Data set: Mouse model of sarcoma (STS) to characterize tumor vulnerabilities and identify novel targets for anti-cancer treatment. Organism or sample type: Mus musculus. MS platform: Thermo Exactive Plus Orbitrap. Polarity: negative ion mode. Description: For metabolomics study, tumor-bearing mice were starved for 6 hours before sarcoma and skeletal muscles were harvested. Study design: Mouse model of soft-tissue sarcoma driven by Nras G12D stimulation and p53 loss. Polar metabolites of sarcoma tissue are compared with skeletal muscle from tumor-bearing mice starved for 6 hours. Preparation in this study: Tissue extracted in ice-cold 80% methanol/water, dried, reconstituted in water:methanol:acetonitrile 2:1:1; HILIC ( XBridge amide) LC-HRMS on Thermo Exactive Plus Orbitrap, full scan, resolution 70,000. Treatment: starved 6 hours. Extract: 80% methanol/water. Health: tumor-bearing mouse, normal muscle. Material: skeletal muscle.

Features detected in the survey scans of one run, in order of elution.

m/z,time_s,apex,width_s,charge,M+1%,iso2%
203.869,101,3.4e4,10,-,-,-
269.213,103,2.8e5,7,1,20,-
213.186,103,1.7e5,6,-,-,-
187.134,103,1.7e5,9,-,-,-
180.034,103,1.7e5,8,-,-,-
239.202,103,1.6e5,9,-,-,-
375.221,103,1.5e5,6,-,-,-
559.474,103,1.3e5,6,1,48,-
236.106,103,1.2e5,6,-,-,-
211.170,103,1.2e5,5,-,-,-
221.155,103,1.2e5,8,-,-,-
270.208,103,9.5e4,6,-,-,-
153.982,103,8.7e4,8,-,-,-
255.199,103,8.6e4,7,-,-,-
355.264,103,7.8e4,6,-,-,-
183.033,103,4.2e4,7,-,-,-
185.118,103,3.3e4,5,-,-,-
197.155,104,2.7e5,7,-,-,-
561.489,104,2.5e5,6,1,35,-
116.929,104,2.5e5,18,-,-,-
531.272,104,2.4e5,6,-,-,-
654.487,104,2.4e5,6,1,36,-
535.472,104,2.3e5,6,1,38,-
209.118,104,2.0e5,6,-,-,-
185.155,104,1.9e5,6,-,-,-
351.221,104,1.7e5,11,-,-,-
213.150,104,1.6e5,7,-,-,-
163.040,104,1.1e5,7,-,-,-
215.165,104,1.1e5,7,-,-,-
746.508,104,8.0e4,9,-,-,-
420.250,104,7.7e4,10,-,-,-
581.456,104,6.7e4,5,-,-,-
333.113,104,3.4e4,10,-,-,-
124.991,104,2.1e4,5,-,-,-
437.241,105,3.2e5,6,-,-,-
630.487,105,3.0e5,7,1,50,-
537.488,105,2.7e5,7,1,45,-
70.313,105,2.6e5,11,-,-,-
169.123,105,2.3e5,5,-,-,-
411.161,105,2.3e5,6,-,-,-
253.160,105,2.2e5,8,-,-,-
233.155,105,2.2e5,11,-,-,-
656.502,105,2.0e5,8,1,64,-
286.091,105,2.0e5,7,-,-,-
511.473,105,2.0e5,8,1,41,-
254.912,105,1.9e5,8,-,-,-
337.237,105,1.8e5,13,-,-,-
301.160,105,1.8e5,9,-,-,-
563.505,105,1.7e5,7,-,-,-
306.114,105,1.6e5,8,-,-,-
377.236,105,1.4e5,9,-,-,-
239.159,105,1.1e5,6,-,-,-
183.139,105,1.0e5,5,-,-,-
363.252,105,1.0e5,11,-,-,-
416.022,105,1.0e5,6,-,-,-
313.079,105,8.6e4,5,-,-,-
256.910,105,8.2e4,7,-,-,-
107.050,105,8.1e4,7,-,-,-
315.138,105,7.2e4,11,-,-,-
317.212,105,7.2e4,9,-,-,-
161.914,105,6.6e4,6,-,-,-
221.082,105,5.9e4,6,-,-,-
71.013,105,3.4e4,10,-,-,-
70.564,105,3.3e4,11,-,-,-
71.012,105,3.0e4,7,-,-,-
198.129,106,3.5e5,5,-,-,-
146.966,106,3.2e5,7,-,-,-
110.976,106,2.8e5,6,-,-,-
511.305,106,2.4e5,6,1,34,-
134.007,106,2.3e5,6,-,-,-
404.187,106,2.2e5,8,1,33,-
311.222,106,2.0e5,11,-,-,-
166.979,106,2.0e5,7,-,-,-
239.060,106,1.9e5,11,-,-,-
213.143,106,1.7e5,7,-,-,-
270.252,106,1.7e5,11,-,-,-
211.076,106,1.3e5,6,-,-,-
667.422,106,1.2e5,7,1,47,-
315.197,106,9.2e4,7,-,-,-
149.097,106,7.9e4,5,-,-,-
436.343,106,7.9e4,6,-,-,-
182.046,106,6.6e4,5,-,-,-
231.161,106,5.6e4,7,-,-,-
265.182,106,3.3e4,12,-,-,-
126.936,106,2.7e4,5,-,-,-
112.052,107,2.1e5,48,-,-,-
641.407,107,1.6e5,7,1,60,-
483.273,107,1.5e5,6,-,-,-
200.108,107,1.3e5,7,-,-,-
745.504,107,9.9e4,13,-,-,-
313.238,107,9.6e4,8,-,-,-
155.108,107,9.3e4,5,-,-,-
202.051,107,9.2e4,5,-,-,-
211.134,107,8.8e4,11,-,-,-
665.407,107,5.8e4,7,-,-,-
149.024,107,5.7e4,5,-,-,-
281.301,107,4.5e4,5,-,-,-
251.129,107,4.2e4,12,-,-,-
191.108,107,2.6e4,12,-,-,-
119.050,108,3.5e5,8,-,-,-
